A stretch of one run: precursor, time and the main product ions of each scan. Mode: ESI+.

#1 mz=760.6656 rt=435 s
mz	133.085	163.077	221.135	242.257	244.134	249.042	265.162	280.192	284.280	345.124	351.206	353.194	365.143	384.285	448.219	449.290	547.359	578.989	641.278	743.547	744.554	745.560
INTENSITY	17.3	17.3	27.1	19.5	18.8	17.3	27.8	17.3	19.5	22.6	21.8	18.8	18.0	19.5	18.0	22.6	20.3	19.5	18.0	100.0	58.7	42.9

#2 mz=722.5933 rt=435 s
mz	133.085	176.141	177.116	255.109	274.108	337.109	347.240	354.192	367.136	376.333	381.104	549.198	603.001	611.384	701.522	702.523	718.538	718.571	719.458	719.563	720.111	720.563
INTENSITY	42.0	54.0	50.0	48.0	42.0	84.0	42.0	40.0	40.0	50.0	52.0	42.0	50.0	42.0	78.0	58.0	42.0	100.0	44.0	64.0	48.0	68.0

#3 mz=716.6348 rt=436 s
mz	133.085	177.111	197.229	221.139	265.169	267.185	271.209	285.277	286.020	286.287	292.233	309.201	337.099	343.221	391.338	441.267	592.772	636.404	681.506	699.521	700.530	701.535
INTENSITY	31.0	30.4	18.1	21.1	21.6	12.9	12.9	22.2	12.9	18.1	14.0	17.5	13.5	15.8	15.8	15.2	13.5	15.2	14.0	100.0	29.8	17.0

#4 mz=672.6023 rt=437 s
mz	105.035	133.086	177.110	219.123	221.140	241.251	265.165	279.181	285.279	309.189	315.127	329.303	365.143	366.134	393.247	397.233	417.346	459.279	479.403	655.500	656.497	657.499
INTENSITY	21.4	34.9	30.6	11.1	31.0	17.9	21.4	11.9	20.2	12.3	16.3	16.7	11.9	12.3	10.7	12.7	10.7	17.1	15.1	100.0	68.7	29.8

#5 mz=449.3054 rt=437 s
mz	93.073	147.116	154.966	168.177	202.167	208.093	232.138	239.156	271.268	287.289	305.206	337.090	341.257	342.029	348.316	349.292	369.298	370.300	371.302	429.383	435.327	446.734
INTENSITY	6.1	5.4	5.1	5.6	5.1	6.4	6.1	5.9	5.1	5.9	5.9	6.1	5.9	5.4	5.9	5.4	100.0	24.3	6.9	5.6	6.1	6.1

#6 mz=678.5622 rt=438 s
mz	105.027	197.013	219.798	243.099	291.228	337.103	338.105	339.117	364.000	365.136	366.138	471.243	674.539
INTENSITY	3.1	3.0	3.0	3.0	3.1	68.9	12.3	4.4	3.4	100.0	24.6	5.4	3.9

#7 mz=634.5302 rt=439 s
mz	109.101	139.120	160.994	211.087	215.147	277.221	281.238	289.132	299.191	301.200	321.203	337.099	368.158	409.833	414.369	426.375	471.329	494.286	614.465	617.333	631.406	632.939
INTENSITY	73.3	66.7	73.3	70.0	63.3	73.3	63.3	76.7	80.0	70.0	76.7	66.7	66.7	66.7	73.3	80.0	76.7	80.0	100.0	70.0	70.0	66.7

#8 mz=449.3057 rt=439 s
mz	125.097	177.113	205.124	221.135	228.808	253.163	295.273	303.229	313.229	315.249	319.223	337.101	351.309	365.112	369.297	370.302	403.342	433.342	434.278	438.777	447.302	449.310
INTENSITY	5.5	7.2	6.1	5.5	6.9	6.3	5.8	6.1	6.3	5.5	7.2	5.5	6.3	6.3	100.0	20.1	6.1	6.6	5.8	8.3	8.0	6.3

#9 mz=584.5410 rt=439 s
mz	133.087	141.166	161.119	177.112	197.224	221.139	265.164	285.278	327.197	329.307	330.309	353.218	371.228	567.447	568.449	569.449
INTENSITY	18.3	3.0	4.2	13.9	4.4	8.3	5.5	22.3	4.3	11.5	3.2	3.1	17.0	100.0	35.8	10.8

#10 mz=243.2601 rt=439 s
mz	89.064	103.074	107.087	109.104	115.081	117.089	121.098	125.095	131.106	135.117	143.085	145.123	153.074	153.126	159.135	164.153	167.149	187.171	191.113	205.191	215.201	241.089
INTENSITY	13.3	100.0	15.1	16.9	17.5	31.3	13.3	27.1	47.6	15.1	14.5	31.9	13.3	13.3	27.1	13.9	14.5	32.5	13.3	18.1	15.1	14.5

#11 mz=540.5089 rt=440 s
mz	133.086	177.114	221.137	265.164	285.280	309.189	327.201	328.203	329.305	435.372	523.420	524.423	525.427
INTENSITY	13.1	7.7	4.2	3.1	9.5	3.3	17.9	5.7	9.8	3.5	100.0	34.0	4.4

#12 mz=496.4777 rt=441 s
mz	133.086	177.112	197.223	241.253	283.175	285.279	329.305	435.365	479.395	480.396	481.399
INTENSITY	10.0	12.1	5.8	3.9	14.2	7.9	6.4	3.1	100.0	28.2	4.1

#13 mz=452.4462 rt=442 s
mz	103.139	113.131	133.087	139.157	141.160	151.099	177.112	178.115	197.227	221.141	239.147	241.255	285.277	286.282	329.305	330.307	395.363	413.378	414.386	435.368	436.369	437.368
INTENSITY	3.3	4.4	13.0	3.0	3.2	3.5	16.4	4.4	4.9	3.7	41.9	4.2	14.0	3.5	5.1	3.2	4.6	7.0	4.4	100.0	28.2	5.1

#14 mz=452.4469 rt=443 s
mz	133.085	151.095	177.111	221.139	239.150	240.151	285.280	329.304	413.383	435.369	436.370	437.374
INTENSITY	18.7	3.3	12.5	4.1	28.8	4.0	7.1	5.4	5.4	100.0	30.3	6.6

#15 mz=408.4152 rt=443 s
mz	107.069	127.147	133.086	134.084	141.164	151.098	177.111	195.123	196.127	197.226	241.249	285.279	286.282	391.342	392.344	393.349
INTENSITY	3.1	3.4	21.7	3.5	3.2	3.7	9.7	33.4	4.5	3.6	3.9	8.5	5.2	100.0	32.5	10.0

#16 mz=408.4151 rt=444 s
mz	89.061	133.086	134.088	135.097	151.098	177.112	195.123	196.125	197.230	285.282	391.342	392.346	393.348
INTENSITY	3.5	18.2	5.4	4.3	4.1	10.3	35.7	8.1	3.3	3.3	100.0	33.0	3.3

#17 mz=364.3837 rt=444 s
mz	89.069	125.131	127.152	130.994	133.086	134.089	141.163	147.116	151.096	152.108	155.179	165.081	177.164	243.095	246.223	252.108	285.277	303.287	342.176	342.676	347.315	348.313
INTENSITY	7.4	5.4	5.9	6.7	70.8	8.7	5.9	5.7	98.5	6.9	5.4	6.7	5.4	22.8	5.4	5.9	9.2	11.1	6.7	6.7	100.0	35.2

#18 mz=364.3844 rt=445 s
mz	105.042	107.073	109.099	133.086	151.096	152.990	173.135	197.013	197.225	208.087	213.163	233.226	243.097	264.127	326.216	326.310	333.169	347.313	348.314	348.973	349.207	355.811
INTENSITY	11.3	10.3	9.4	19.2	100.0	13.3	11.8	10.3	11.8	10.8	9.9	10.3	11.3	10.8	9.9	9.4	9.9	29.6	17.2	9.4	13.8	12.3

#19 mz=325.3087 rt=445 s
mz	95.085	135.115	137.136	154.128	185.143	198.139	217.246	288.250	295.184	307.188	323.142	323.289
INTENSITY	100.0	79.3	72.4	65.5	86.2	65.5	69.0	75.9	69.0	65.5	93.1	69.0

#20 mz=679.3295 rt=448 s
mz	95.089	99.045	105.036	150.063	154.900	337.103	338.108	339.111	360.186	365.136	365.203	366.140	367.147	389.189	457.352	458.351	459.356	469.333	499.387	594.807	625.302	677.426
INTENSITY	3.5	3.3	4.4	3.5	3.2	59.9	17.6	4.7	4.0	100.0	4.1	34.8	6.4	4.0	4.9	5.2	3.6	3.6	3.3	4.4	4.0	4.9

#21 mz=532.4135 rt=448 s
mz	107.048	123.079	124.990	158.108	193.971	196.126	205.078	205.109	239.155	277.209	285.270	301.089	325.215	380.456	417.370	424.947	435.367	436.375	437.366	452.390	453.394	457.353
INTENSITY	7.3	6.9	6.9	7.3	7.6	6.3	6.6	7.9	7.6	6.9	8.9	6.6	8.6	6.3	6.9	6.6	100.0	25.4	16.5	54.4	7.9	13.2

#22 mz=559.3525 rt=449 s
mz	104.104	119.088	133.045	142.938	179.146	188.099	232.132	239.084	264.241	266.274	309.280	311.810	313.275	399.359	439.335	455.335	457.341	479.403	480.406	525.395	549.865	555.502
INTENSITY	27.9	24.7	26.9	43.0	24.7	25.8	30.1	26.9	25.8	25.8	100.0	26.9	26.9	26.9	24.7	27.9	25.8	46.2	32.2	24.7	26.9	24.7

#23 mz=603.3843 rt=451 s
mz	142.938	185.141	186.121	209.084	237.082	239.087	241.194	245.154	261.110	268.101	275.173	283.085	300.262	325.201	365.136	366.136	432.266	483.370	484.365	499.366	523.351	601.451
INTENSITY	25.7	11.9	11.0	12.8	13.8	17.0	11.9	11.5	29.8	11.0	11.5	12.8	12.8	11.9	100.0	39.9	12.4	16.1	15.1	16.1	11.5	13.8

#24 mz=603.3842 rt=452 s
mz	119.013	142.936	195.058	221.071	239.086	261.110	307.195	325.209	347.247	365.134	366.137	391.275	439.331	447.125	481.340	483.366	484.365	485.366	499.356	523.356	523.415	601.393
INTENSITY	18.5	75.2	28.9	17.9	67.0	33.0	20.8	17.9	20.2	100.0	31.2	34.1	17.9	17.9	20.2	89.6	21.4	22.0	17.3	32.4	25.4	17.3

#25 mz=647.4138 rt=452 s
mz	107.009	142.942	149.066	195.057	221.081	239.091	240.091	288.145	311.157	311.294	325.220	328.150	337.105	338.111	347.185	353.169	435.323	527.391	528.396	543.387	567.377	626.441
INTENSITY	6.6	7.8	6.1	7.3	6.6	9.6	6.1	8.6	6.8	6.8	8.8	6.6	100.0	8.6	7.6	6.3	6.3	34.4	12.4	10.1	9.1	7.1

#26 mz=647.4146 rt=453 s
mz	111.085	142.936	149.059	269.147	283.117	307.197	309.132	310.165	325.202	337.104	338.106	460.186	479.333	513.338	523.357	527.395	528.395	529.398	543.380	544.390	567.401	569.390
INTENSITY	5.4	7.3	10.2	4.9	7.5	8.0	7.7	6.5	5.1	100.0	18.7	4.8	5.1	4.9	6.8	34.5	7.3	7.1	6.3	7.7	7.3	4.8

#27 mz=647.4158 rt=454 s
mz	112.996	117.090	137.147	142.939	148.077	149.069	237.067	239.089	265.100	266.102	310.158	316.288	337.103	366.326	373.330	395.328	527.391	528.391	559.295	560.302	567.376	567.436
INTENSITY	3.6	3.7	3.7	6.0	3.9	3.6	5.6	6.3	6.6	4.0	3.4	3.4	100.0	3.6	4.9	6.5	25.5	14.8	3.6	3.6	4.0	4.0

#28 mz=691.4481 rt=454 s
mz	142.941	151.032	177.116	195.050	239.085	243.123	283.159	309.137	337.101	365.135	366.141	392.266	479.319	528.408	571.421	572.423	573.412	589.431	590.431	592.445	681.995	689.456
INTENSITY	38.8	34.1	18.6	20.2	40.3	27.1	20.9	21.7	34.9	72.9	38.8	21.7	20.9	20.9	100.0	64.4	19.4	32.6	24.8	21.7	20.9	24.0

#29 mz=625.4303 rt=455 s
mz	105.038	131.087	149.103	237.145	281.105	283.256	312.203	314.082	370.057	399.284	417.253	444.292	450.065	536.860	541.451	542.454	545.403	546.410	547.414	548.388	585.327	609.454
INTENSITY	6.9	6.0	6.6	6.3	6.6	6.6	6.6	7.2	6.3	6.9	6.0	6.0	6.0	6.3	6.3	9.9	100.0	49.2	13.2	6.0	6.6	10.8

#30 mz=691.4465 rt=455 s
mz	117.090	149.059	151.032	239.088	309.127	331.171	347.260	348.253	365.139	366.140	370.217	381.104	416.250	527.386	571.417	572.420	573.414	589.432	590.430	611.412	611.471	689.497
INTENSITY	12.4	8.0	9.2	12.1	8.3	9.8	16.3	12.1	46.7	17.2	8.9	10.4	8.3	10.6	100.0	34.6	14.8	16.3	13.0	10.6	10.9	13.6

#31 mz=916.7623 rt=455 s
mz	105.036	238.957	247.944	309.278	310.285	311.292	319.946	321.930	433.945	453.952	485.299	485.380	543.951	565.962	566.958	655.956	657.955	677.976	789.988	807.991	899.635	912.584
INTENSITY	7.3	7.5	7.0	100.0	32.8	9.5	11.8	24.1	6.8	17.3	8.0	7.8	8.8	9.5	8.8	7.5	9.0	32.3	22.1	6.8	11.8	7.0

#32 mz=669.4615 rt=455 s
mz	95.086	149.058	175.137	265.156	279.181	283.265	325.203	349.270	353.056	381.189	415.046	483.729	554.392	586.488	589.430	590.427	591.438	653.487	654.489	658.967	667.471	667.554
INTENSITY	6.2	6.2	5.7	5.4	6.0	17.4	9.3	6.5	12.4	7.5	6.7	6.2	7.3	8.6	100.0	40.2	9.8	13.2	8.0	6.2	9.3	6.0

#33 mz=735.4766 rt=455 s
mz	107.003	122.069	142.940	239.086	265.114	283.117	287.142	310.135	337.102	393.259	433.880	435.302	461.223	512.973	571.421	615.447	616.443	617.444	634.457	635.469	693.393	701.506
INTENSITY	12.7	11.6	13.2	27.0	13.8	20.1	18.0	19.0	17.5	16.4	13.2	12.7	12.2	11.6	24.3	100.0	43.9	14.8	23.3	14.8	12.2	12.7

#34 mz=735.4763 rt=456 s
mz	121.104	221.139	232.077	243.119	249.158	273.135	283.118	319.297	337.107	339.108	525.878	571.418	580.047	614.422	615.442	616.447	631.439	633.451	635.458	651.434	655.493	684.927
INTENSITY	9.4	13.0	10.2	11.4	9.8	9.4	13.8	9.8	10.2	10.2	11.8	25.6	10.2	9.8	100.0	59.4	13.4	14.6	17.1	17.5	19.5	10.2

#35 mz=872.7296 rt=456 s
mz	95.082	111.087	111.123	116.922	118.076	133.085	235.980	309.279	310.280	340.160	353.299	365.135	380.343	395.336	405.105	416.070	464.319	543.324	602.416	748.494	855.602	856.612
INTENSITY	5.4	8.4	8.1	7.0	6.8	6.0	6.2	100.0	30.1	7.3	8.1	6.2	5.4	5.4	5.4	5.4	6.2	6.5	5.4	5.7	9.5	10.6

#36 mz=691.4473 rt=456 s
mz	119.009	133.025	133.087	152.035	159.113	191.064	195.056	209.055	260.158	298.837	337.099	365.136	368.280	439.344	527.392	528.403	571.420	572.414	589.425	591.431	611.465	688.576
INTENSITY	16.7	21.4	16.7	25.4	16.7	19.0	17.5	23.0	17.5	19.8	34.9	34.9	19.0	17.5	28.6	19.8	100.0	50.8	19.0	22.2	23.8	30.1

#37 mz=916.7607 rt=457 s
mz	95.980	156.075	175.991	229.923	247.932	258.959	264.984	309.281	310.284	319.928	321.932	337.099	338.343	453.947	471.139	545.952	565.967	576.351	657.962	677.974	678.958	789.990
INTENSITY	20.7	21.6	22.4	23.3	36.2	28.4	20.7	46.6	36.2	32.8	31.0	19.8	21.6	23.3	19.8	50.9	49.1	20.7	25.9	100.0	39.6	96.5

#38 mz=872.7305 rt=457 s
mz	101.024	121.101	137.126	191.182	295.195	300.941	308.742	309.279	310.278	338.102	351.209	365.123	391.121	403.350	405.213	421.312	527.306	855.600	856.602	857.614	868.927	870.630
INTENSITY	10.3	9.8	10.3	9.8	9.8	9.8	10.8	100.0	15.7	9.8	10.8	9.8	11.3	11.8	10.3	13.7	11.8	24.0	11.8	10.3	10.3	12.7

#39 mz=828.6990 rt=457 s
mz	105.068	109.105	133.087	137.130	155.109	173.155	175.123	197.127	223.127	231.189	291.262	309.277	310.281	381.271	469.367	703.292	811.574	812.574	813.575	825.453	825.536	825.630
INTENSITY	15.3	9.6	18.8	8.8	12.3	8.8	8.8	8.8	15.7	8.8	10.3	100.0	54.4	10.3	10.7	9.6	44.1	14.9	10.7	19.2	16.9	10.3

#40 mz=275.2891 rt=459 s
mz	77.082	95.088	103.076	105.031	105.070	111.077	111.116	131.107	139.111	153.132	159.137	171.134	173.155	177.164	187.164	196.185	201.184	239.173	257.247	258.252	259.252
INTENSITY	4.4	4.2	5.7	5.5	4.0	6.1	4.4	4.2	5.9	11.2	4.4	4.9	8.1	8.3	4.7	4.9	5.5	4.7	100.0	25.4	8.3

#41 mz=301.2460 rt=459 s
mz	95.089	109.103	111.114	113.063	118.086	125.133	126.100	137.136	154.126	197.080	215.206	239.235	240.243	241.245	257.248	258.252	259.252	275.257	276.261	277.263	278.268	299.274
INTENSITY	6.1	10.1	5.1	5.1	5.1	5.1	4.6	4.6	5.9	4.9	9.7	4.9	7.0	5.7	14.6	100.0	13.9	8.4	11.6	8.2	5.1	6.1

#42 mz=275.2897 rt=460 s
mz	117.090	121.101	123.116	133.061	135.120	145.123	153.130	159.134	173.153	187.170	211.127	219.222	255.224	257.203	257.247	258.249	259.261
INTENSITY	8.1	7.4	6.7	7.7	9.2	9.2	7.7	13.4	6.0	14.1	8.5	4.9	7.7	8.5	100.0	14.1	8.5

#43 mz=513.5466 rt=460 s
mz	95.084	109.101	111.118	117.090	123.116	137.135	139.150	151.146	221.224	239.236	240.238	241.142	241.245	257.247	258.248	259.250	275.073	275.254	316.238	353.239	510.349	511.351
INTENSITY	6.8	18.4	11.6	7.6	11.6	17.8	6.5	11.0	13.9	100.0	12.5	7.4	10.5	84.4	32.0	9.1	6.5	20.1	7.6	6.8	25.2	21.8

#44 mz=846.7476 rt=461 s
mz	107.085	135.120	159.138	173.152	174.161	231.195	249.210	289.236	291.228	331.215	339.939	340.288	347.276	405.317	451.141	552.433	808.009	829.624	830.636	842.562	843.596	844.105
INTENSITY	25.0	23.1	26.0	100.0	26.9	47.1	23.1	29.8	28.8	46.1	26.0	25.0	48.0	25.0	24.0	32.7	27.9	49.0	29.8	28.8	47.1	23.1

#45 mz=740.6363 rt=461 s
mz	95.088	146.093	149.124	153.113	191.185	193.205	233.178	271.209	285.204	303.800	309.279	310.279	311.286	337.102	353.295	372.063	453.229	494.330	723.525	724.526	725.536	737.539
INTENSITY	9.5	8.7	8.0	8.7	10.6	10.3	8.4	8.7	8.7	8.7	100.0	31.6	12.2	9.5	8.7	10.3	8.0	10.3	21.7	25.9	11.4	9.1

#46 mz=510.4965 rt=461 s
mz	113.095	115.053	133.085	135.110	177.110	178.110	221.140	239.233	244.989	255.265	256.270	277.221	283.176	299.290	325.269	343.322	405.355	471.018	493.410	494.409	495.421	496.406
INTENSITY	7.5	7.8	26.3	8.4	7.8	9.1	7.5	12.3	7.5	7.5	12.0	8.1	38.0	16.6	8.4	11.7	15.9	7.8	100.0	31.2	14.0	9.7

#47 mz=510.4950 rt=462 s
mz	133.088	135.101	157.102	161.115	177.114	189.161	211.238	225.222	239.144	283.171	284.175	298.999	299.294	343.327	368.665	387.073	412.260	465.361	493.409	494.414	495.415	508.412
INTENSITY	14.6	8.6	5.4	5.9	12.2	5.4	8.8	5.6	5.9	23.0	7.4	5.6	5.9	7.9	6.5	5.6	5.6	8.1	100.0	32.0	9.7	6.3

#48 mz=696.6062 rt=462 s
mz	99.045	121.101	147.099	175.948	176.072	177.108	193.963	206.005	221.139	267.170	296.210	309.278	310.281	338.102	381.110	441.353	459.269	473.351	510.121	679.491	680.505	681.478
INTENSITY	9.9	9.1	9.5	9.1	9.9	11.6	9.1	10.3	9.9	10.3	9.5	100.0	41.3	9.5	11.6	16.1	10.7	9.9	9.1	47.1	19.4	12.0

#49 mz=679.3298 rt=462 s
mz	243.097	286.174	337.104	338.107	339.103	365.070	365.136	365.827	366.140	367.138	407.345	511.892	645.439	657.003	666.516	677.412
INTENSITY	3.8	3.1	57.0	15.3	6.2	3.5	100.0	4.1	31.9	4.6	3.1	3.5	3.1	3.2	3.1	3.8

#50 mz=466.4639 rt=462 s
mz	111.049	125.133	127.151	133.085	134.086	134.121	177.118	183.136	183.211	220.119	221.130	239.149	240.152	243.938	255.269	267.183	299.300	343.319	406.359	449.384	450.385	451.390
INTENSITY	7.3	7.6	6.3	27.9	7.0	7.0	11.7	8.2	8.2	7.0	10.8	43.4	7.6	7.3	10.1	7.3	13.3	9.2	7.6	100.0	29.1	6.6

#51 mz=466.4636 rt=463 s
mz	109.101	111.116	127.149	129.071	133.085	134.070	151.093	161.080	177.112	221.137	239.148	240.154	255.275	299.294	343.329	361.334	435.343	449.383	450.386	451.388	452.391	464.229
INTENSITY	4.5	4.8	4.8	4.5	22.4	5.0	4.7	4.7	12.5	9.1	31.7	5.0	6.3	13.0	7.4	6.1	5.2	100.0	36.3	12.3	6.9	4.8

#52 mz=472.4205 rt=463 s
mz	105.074	107.089	117.064	133.112	139.152	147.117	159.110	172.124	178.006	195.111	204.080	246.232	265.130	281.235	289.253	312.298	325.262	408.321	431.750	453.335	470.356	470.828
INTENSITY	31.6	38.2	30.3	31.6	27.6	31.6	31.6	27.6	28.9	30.3	30.3	27.6	31.6	28.9	27.6	34.2	28.9	30.3	30.3	100.0	36.8	38.2

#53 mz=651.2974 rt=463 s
mz	309.279	310.276	337.104	338.107	339.113	585.413	635.465	636.473	649.613
INTENSITY	10.9	3.9	100.0	26.7	4.5	3.4	5.4	3.3	3.1

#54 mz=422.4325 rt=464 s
mz	133.086	151.098	155.182	177.113	178.114	191.182	195.122	196.127	217.188	273.164	299.295	300.299	317.298	331.216	339.309	343.188	375.324	405.355	406.360	406.410	407.363	420.308
INTENSITY	30.0	5.0	4.2	10.5	4.4	4.6	43.6	13.8	5.9	4.2	16.0	7.5	4.6	7.0	4.6	4.6	4.4	100.0	38.6	5.0	9.0	4.8

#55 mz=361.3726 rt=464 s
mz	88.109	105.033	106.039	109.101	123.079	148.891	151.099	153.884	163.075	164.077	212.139	232.053	265.259
INTENSITY	3.5	50.4	4.0	3.3	3.1	4.0	13.7	4.7	100.0	14.9	4.3	3.5	3.5

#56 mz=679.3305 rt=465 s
mz	163.074	163.977	201.108	211.113	280.695	337.104	338.107	359.221	364.208	365.135	366.138	368.140	541.856	677.456
INTENSITY	3.2	3.0	3.3	3.2	3.0	62.0	17.2	3.3	3.4	100.0	18.5	3.8	3.0	3.2

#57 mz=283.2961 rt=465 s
mz	95.087	97.102	107.084	111.079	111.117	121.100	125.099	125.132	135.116	139.110	140.113	149.132	150.130	153.128	163.148	177.164	191.179	192.188	209.186	247.241	248.247	265.254
INTENSITY	26.8	32.7	54.9	34.6	26.1	66.0	44.4	28.1	90.9	34.0	28.1	28.8	25.5	45.8	37.3	66.0	52.3	25.5	29.4	100.0	37.9	76.5

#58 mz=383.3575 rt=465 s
mz	95.088	120.093	121.101	123.119	131.001	135.115	139.982	147.121	174.987	181.049	185.008	189.161	191.179	205.021	257.129	261.073	287.977	339.223	341.179	342.183	359.186	381.297
INTENSITY	27.3	28.6	26.0	29.9	26.0	51.9	26.0	28.6	27.3	26.0	26.0	26.0	33.8	27.3	32.5	31.2	32.5	36.4	100.0	33.8	36.4	44.1

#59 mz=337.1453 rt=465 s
mz	107.073	108.073	142.999	155.006	171.025	227.061	237.114	249.742	265.256	267.144	269.095	284.136	318.317	321.208	323.246	329.363	335.147	335.179	335.219
INTENSITY	100.0	92.3	84.6	80.7	88.4	84.6	80.7	73.1	73.1	76.9	80.7	84.6	65.4	80.7	76.9	76.9	73.1	69.3	100.0

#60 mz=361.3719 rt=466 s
mz	105.034	106.038	107.032	163.075	164.079	165.096	243.094	267.053	321.209	339.221	340.222	357.241
INTENSITY	42.9	3.1	3.3	100.0	17.5	3.5	4.6	3.3	8.5	3.9	6.1	3.2

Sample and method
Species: Homo sapiens
Mass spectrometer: maXis
Material: skin swab
Project: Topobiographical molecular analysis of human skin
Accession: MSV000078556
